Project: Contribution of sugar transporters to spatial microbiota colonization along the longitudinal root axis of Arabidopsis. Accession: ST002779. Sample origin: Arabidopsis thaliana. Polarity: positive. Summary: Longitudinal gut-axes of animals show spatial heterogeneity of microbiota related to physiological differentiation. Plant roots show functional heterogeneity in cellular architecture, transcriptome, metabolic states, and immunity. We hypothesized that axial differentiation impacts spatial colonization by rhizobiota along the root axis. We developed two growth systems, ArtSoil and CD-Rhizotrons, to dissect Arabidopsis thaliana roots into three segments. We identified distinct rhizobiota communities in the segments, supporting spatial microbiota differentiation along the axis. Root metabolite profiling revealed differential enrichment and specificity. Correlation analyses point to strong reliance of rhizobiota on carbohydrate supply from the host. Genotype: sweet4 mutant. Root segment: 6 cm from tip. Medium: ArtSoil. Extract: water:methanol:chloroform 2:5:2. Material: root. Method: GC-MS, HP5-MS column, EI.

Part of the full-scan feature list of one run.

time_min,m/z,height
12.82,189.0,5.3e3
12.82,205.1,4.1e3
12.83,169.0,2.0e3
12.83,187.1,2.1e3
12.84,204.1,5.3e3
12.86,158.0,6.3e3
12.86,172.1,2.3e3
12.86,257.1,1.9e3
12.86,84.0,9.2e3
12.86,157.1,8.9e3
12.86,83.1,7.5e3
12.86,90.1,7.0e3
12.86,229.1,5.8e3
12.86,139.0,3.1e3
12.86,186.0,2.1e3
12.86,142.0,2.1e3
12.86,275.1,4.3e3
12.86,230.1,3.2e3
12.86,140.0,2.2e3
12.86,243.0,1.9e3
12.87,258.1,2.2e3
12.87,220.0,3.0e3
12.90,166.0,4.9e3
12.90,224.0,3.7e3
12.90,255.1,3.6e3
12.90,240.0,2.5e3
12.90,85.1,1.1e4
12.90,181.0,4.0e3
12.90,98.0,3.7e3
12.90,116.1,1.7e4
12.90,232.1,7.0e3
12.90,109.0,5.1e3
12.90,183.1,4.6e3
12.90,218.1,4.1e3
12.90,216.0,3.7e3
12.90,211.0,3.7e3
12.90,110.0,3.6e3
12.90,188.0,3.5e3
12.90,316.1,2.9e3
12.90,273.1,2.6e3
12.90,144.0,2.5e3
12.90,114.0,2.4e3
12.90,233.1,2.2e3
12.90,301.1,2.2e3
12.90,169.0,2.1e3
12.90,202.1,2.1e3
12.90,190.0,2.1e3
12.90,197.0,2.0e3
12.91,129.0,1.3e4
12.91,165.0,2.4e3
12.91,205.0,2.0e3
12.92,292.2,1.2e4
12.92,221.1,5.2e3
12.92,306.1,3.8e3
12.92,288.0,3.7e3
12.92,145.0,3.5e3
12.92,261.1,2.2e3
12.92,307.1,2.2e3
12.92,203.0,1.9e3
12.92,275.1,6.6e3
12.92,171.0,2.0e3
12.96,231.1,6.1e3
12.96,137.1,3.1e3
12.96,82.0,2.6e3
12.96,179.1,2.5e3
12.96,143.0,2.5e3
12.96,111.0,2.3e3
12.96,144.0,2.2e3
12.96,97.1,1.7e4
12.96,99.1,3.9e3
12.96,83.0,3.6e3
12.96,98.1,2.7e3
12.96,180.1,2.5e3
12.96,96.0,2.0e3
12.97,128.0,4.9e3
12.97,160.0,4.6e3
12.97,189.0,3.6e3
12.97,123.1,3.1e3
12.97,81.0,2.2e3
12.97,66.9,1.9e3
12.97,230.1,6.5e3
12.97,362.2,6.5e3
12.97,102.0,6.1e3
12.97,146.1,3.5e3
12.97,258.1,3.0e3
12.97,257.1,2.9e3
12.97,321.1,2.4e3
12.97,109.0,2.1e3
12.98,204.0,4.0e3
12.98,245.1,3.4e3
12.98,191.0,3.1e3
12.99,255.0,4.1e3
12.99,345.1,4.0e3
13.00,319.1,3.2e3
13.01,307.1,3.4e3
13.02,86.1,1.7e4
13.02,84.1,1.2e4
13.02,98.0,9.8e3
13.02,224.0,8.4e3
13.02,70.1,7.6e3
13.02,252.0,6.2e3
13.02,85.0,5.6e3
13.02,112.1,5.0e3
13.02,83.1,4.6e3
13.02,72.1,1.2e4
13.02,267.1,1.1e4
13.02,139.0,7.7e3
13.02,236.0,6.2e3
13.02,272.1,3.3e3
13.02,165.0,2.8e3
13.02,266.0,2.7e3
13.02,82.0,2.6e3
13.02,154.0,2.1e3
13.03,145.0,2.5e3
13.03,81.0,4.2e3
13.03,159.0,2.4e3
13.03,144.0,2.2e3
13.03,141.0,1.9e3
13.04,103.0,1.6e4
13.04,133.0,1.4e4
13.04,243.1,1.1e4
13.04,117.0,1.1e4
13.04,143.1,9.9e3
13.04,161.0,7.5e3
13.04,142.0,6.0e3
13.04,171.0,5.8e3
13.04,116.0,5.4e3
13.04,317.1,4.8e3
13.04,231.1,3.0e3
13.04,177.0,3.0e3
13.04,305.1,2.4e3
13.04,135.0,2.3e3
13.04,119.0,2.1e3
13.04,155.0,6.6e3
13.04,244.1,5.7e3
13.04,245.1,4.3e3
13.04,157.0,3.2e3
13.04,332.1,3.2e3
13.04,273.0,3.0e3
13.04,169.0,2.8e3
13.04,203.1,2.6e3
13.04,199.0,2.2e3
13.04,183.0,2.0e3
13.04,215.0,2.0e3
13.05,170.0,2.4e3
13.05,128.0,7.5e3
13.05,362.1,2.8e3
13.06,242.2,8.2e3
13.07,341.0,2.0e3
13.08,221.1,9.7e3
13.08,207.0,5.3e3
13.08,295.1,3.9e3
13.08,369.1,2.1e3
13.08,281.0,3.2e3
13.09,173.1,2.4e3
13.11,159.0,2.7e3
13.12,212.1,2.5e3
13.13,197.1,3.7e3
13.23,299.0,2.6e3
13.25,158.1,4.1e3
13.25,190.1,1.4e4
13.25,305.1,5.7e3
13.25,345.1,5.5e3
13.25,304.1,5.3e3
13.25,230.1,5.2e3
13.25,115.0,4.8e3
13.25,202.1,3.7e3
13.25,150.0,3.1e3
13.25,215.1,2.5e3
13.25,84.0,2.4e3
13.25,201.0,2.2e3
13.25,330.1,2.1e3
13.25,83.0,2.0e3
13.25,247.0,1.8e3
13.26,157.0,1.6e4
13.26,216.1,1.4e4
13.26,126.0,1.3e4
13.26,188.1,9.0e3
13.26,344.2,7.5e3
13.26,306.1,7.2e3
13.26,118.0,6.9e3
13.26,72.1,6.8e3
13.26,113.0,6.6e3
13.26,211.1,5.7e3
13.26,139.0,5.7e3
13.26,175.1,5.5e3
13.26,132.0,4.9e3
13.26,329.1,4.5e3
13.26,301.1,3.9e3
13.26,145.0,3.9e3
13.26,119.0,3.8e3
13.26,200.1,3.8e3
13.26,114.0,3.7e3
13.26,135.0,3.3e3
13.26,434.2,3.1e3
13.26,177.0,2.9e3
13.26,346.1,2.9e3
13.26,214.1,2.8e3
13.26,231.1,2.7e3
13.26,292.1,2.5e3
